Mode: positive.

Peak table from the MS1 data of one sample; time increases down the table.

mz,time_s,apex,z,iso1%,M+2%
545.477,1058,2.7e1,-,-,-
634.881,1058,2.6e1,-,-,-
265.968,1059,6.0e1,-,-,-
574.521,1059,4.3e1,-,-,-
566.886,1059,2.4e1,-,-,-
726.687,1059,2.0e1,-,-,-
769.716,1059,1.5e1,-,-,-
554.557,1059,5.2e1,-,-,-
551.540,1059,4.8e1,-,-,-
670.630,1059,3.8e1,-,-,-
522.492,1059,3.6e1,-,-,-
640.571,1059,2.3e1,-,-,-
443.334,1059,1.6e1,-,-,-
582.590,1060,6.3e1,-,-,-
564.540,1060,6.2e1,-,-,-
362.930,1060,5.3e1,-,-,-
510.504,1060,3.3e1,-,-,-
273.167,1060,3.2e1,-,-,-
512.516,1060,3.2e1,-,-,-
469.933,1060,2.9e1,-,-,-
709.659,1060,1.9e1,-,-,-
482.460,1060,1.8e1,-,-,-
759.733,1060,1.4e1,-,-,-
593.571,1060,5.7e1,-,-,-
522.501,1060,3.8e1,-,-,-
661.656,1060,3.1e1,-,-,-
413.271,1060,1.9e1,-,-,-
575.528,1061,5.2e1,-,-,-
617.572,1061,5.0e1,-,-,-
1077.872,1061,2.1e1,-,-,-
481.448,1061,1.8e1,-,-,-
339.353,1061,1.7e1,-,-,-
494.465,1061,1.7e1,-,-,-
537.908,1061,1.2e1,-,-,-
676.667,1061,6.3e1,-,-,-
550.534,1061,5.8e1,-,-,-
548.506,1061,4.6e1,-,-,-
549.521,1061,4.0e1,-,-,-
524.526,1061,3.4e1,-,-,-
535.492,1061,3.1e1,-,-,-
673.641,1061,3.0e1,-,-,-
639.558,1061,2.4e1,-,-,-
511.500,1061,2.3e1,-,-,-
595.590,1062,5.4e1,-,-,-
649.633,1062,5.2e1,-,-,-
616.571,1062,5.1e1,-,-,-
674.655,1062,4.8e1,-,-,-
661.623,1062,3.5e1,-,-,-
571.487,1062,3.3e1,-,-,-
519.460,1062,3.1e1,-,-,-
585.498,1062,2.5e1,-,-,-
477.418,1062,2.2e1,-,-,-
515.423,1062,2.1e1,-,-,-
124.093,1062,1.1e1,-,-,-
602.556,1062,5.8e1,-,-,-
630.591,1062,5.4e1,-,-,-
579.558,1062,5.0e1,-,-,-
536.515,1062,4.7e1,-,-,-
518.461,1062,2.8e1,-,-,-
217.111,1062,2.3e1,-,-,-
541.446,1062,2.2e1,-,-,-
468.459,1062,1.9e1,-,-,-
497.462,1062,1.9e1,-,-,-
566.902,1062,1.4e1,-,-,-
554.566,1063,5.7e1,-,-,-
549.503,1063,4.0e1,-,-,-
637.651,1063,3.6e1,-,-,-
643.587,1063,3.3e1,-,-,-
591.553,1063,5.6e1,-,-,-
562.530,1063,4.9e1,-,-,-
633.600,1063,4.9e1,-,-,-
631.595,1063,4.2e1,-,-,-
540.549,1063,4.0e1,-,-,-
586.523,1063,3.5e1,-,-,-
702.689,1063,3.3e1,-,-,-
599.526,1063,3.0e1,-,-,-
532.488,1063,3.0e1,-,-,-
516.454,1063,2.2e1,-,-,-
538.531,1064,6.0e1,-,-,-
588.546,1064,5.5e1,-,-,-
577.548,1064,5.4e1,-,-,-
678.670,1064,5.2e1,-,-,-
555.560,1064,3.2e1,-,-,-
671.623,1064,2.1e1,-,-,-
605.572,1064,5.6e1,-,-,-
589.537,1064,5.0e1,-,-,-
547.500,1064,3.6e1,-,-,-
534.493,1064,3.3e1,-,-,-
509.479,1064,2.4e1,-,-,-
527.432,1064,2.2e1,-,-,-
413.279,1064,2.0e1,-,-,-
406.336,1064,1.9e1,-,-,-
339.347,1064,1.6e1,-,-,-
147.933,1064,1.2e1,-,-,-
647.627,1065,4.7e1,-,-,-
686.663,1065,3.6e1,-,-,-
531.453,1065,3.0e1,-,-,-
669.605,1065,2.5e1,-,-,-
495.469,1065,2.2e1,-,-,-
602.551,1065,5.5e1,-,-,-
587.514,1065,4.6e1,-,-,-
672.642,1065,4.5e1,-,-,-
614.546,1065,4.1e1,-,-,-
535.501,1065,3.5e1,-,-,-
654.604,1065,3.2e1,-,-,-
505.453,1065,2.8e1,-,-,-
683.623,1065,2.1e1,-,-,-
544.476,1065,1.7e1,-,-,-
470.478,1065,1.3e1,-,-,-
561.513,1066,4.3e1,-,-,-
586.515,1066,3.9e1,-,-,-
693.693,1066,2.6e1,-,-,-
136.027,1066,2.1e1,-,-,-
640.693,1066,1.9e1,-,-,-
170.103,1066,1.7e1,-,-,-
638.648,1066,5.4e1,-,-,-
550.528,1066,4.9e1,-,-,-
635.633,1066,4.5e1,-,-,-
559.488,1066,3.0e1,-,-,-
518.470,1066,2.5e1,-,-,-
699.638,1066,2.0e1,-,-,-
658.626,1067,3.9e1,-,-,-
510.496,1067,3.8e1,-,-,-
524.516,1067,3.4e1,-,-,-
599.519,1067,3.3e1,-,-,-
217.106,1067,2.3e1,-,-,-
680.696,1068,4.2e1,-,-,-
560.509,1068,3.5e1,-,-,-
496.480,1068,2.4e1,-,-,-
637.641,1068,2.7e1,-,-,-
669.674,1068,2.4e1,-,-,-
691.695,1068,2.4e1,-,-,-
527.851,1069,6.4e1,-,-,-
117.962,1069,5.9e1,-,-,-
103.508,1069,5.9e1,-,-,-
109.965,1069,4.4e1,-,-,-
406.798,1069,4.2e1,-,-,-
124.962,1070,2.7e1,-,-,-
516.743,1070,2.0e1,-,-,-
155.973,1070,2.6e1,-,-,-
114.973,1071,4.5e1,-,-,-
112.960,1072,5.1e1,-,-,-
420.787,1072,3.3e1,-,-,-
530.659,1072,1.5e1,-,-,-
314.824,1072,1.7e1,-,-,-
458.745,1073,2.3e1,-,-,-
109.023,1073,1.6e1,-,-,-
546.668,1073,1.4e1,-,-,-
274.862,1073,5.6e1,-,-,-
133.934,1073,2.9e1,-,-,-
354.842,1073,2.7e1,-,-,-
212.883,1073,1.5e1,-,-,-
174.960,1074,3.4e1,-,-,-
160.955,1074,2.1e1,-,-,-
212.888,1074,1.9e1,-,-,-
414.768,1074,1.4e1,-,-,-
131.934,1074,5.5e1,-,-,-
203.970,1074,1.8e1,-,-,-
371.844,1074,1.3e1,-,-,-
156.969,1075,4.7e1,-,-,-
358.809,1075,4.1e1,-,-,-
169.983,1075,5.0e1,-,-,-
111.519,1075,1.7e1,-,-,-
130.013,1075,1.6e1,-,-,-
169.978,1076,5.0e1,-,-,-
158.004,1076,1.9e1,-,-,-
149.959,1076,4.1e1,-,-,-
270.894,1076,3.9e1,-,-,-
183.987,1076,3.2e1,-,-,-
262.859,1076,3.1e1,-,-,-
434.709,1076,1.6e1,-,-,-
102.011,1076,1.1e1,-,-,-
109.019,1076,1.1e1,-,-,-
304.893,1077,4.4e1,-,-,-
176.972,1077,1.9e1,-,-,-
453.787,1077,5.9e1,-,-,-
512.821,1077,3.9e1,-,-,-
110.520,1077,3.7e1,-,-,-
263.871,1077,3.3e1,-,-,-
147.970,1078,6.1e1,-,-,-
171.996,1078,4.9e1,-,-,-
494.811,1078,2.7e1,-,-,-
148.469,1078,1.2e1,-,-,-
176.976,1079,1.8e1,-,-,-
136.462,1079,1.6e1,-,-,-
109.024,1079,1.3e1,-,-,-
125.960,1079,1.2e1,-,-,-
480.724,1079,3.4e1,-,-,-
454.786,1079,1.5e1,-,-,-
467.791,1079,1.1e1,-,-,-
137.991,1080,1.4e1,-,-,-
361.792,1080,1.4e1,-,-,-
126.965,1080,2.2e1,-,-,-
270.888,1081,2.5e1,-,-,-
334.794,1081,1.1e1,-,-,-
117.938,1081,1.9e1,-,-,-
481.729,1081,1.3e1,-,-,-
160.974,1082,1.9e1,-,-,-
318.799,1082,3.0e1,-,-,-
305.905,1082,2.3e1,-,-,-
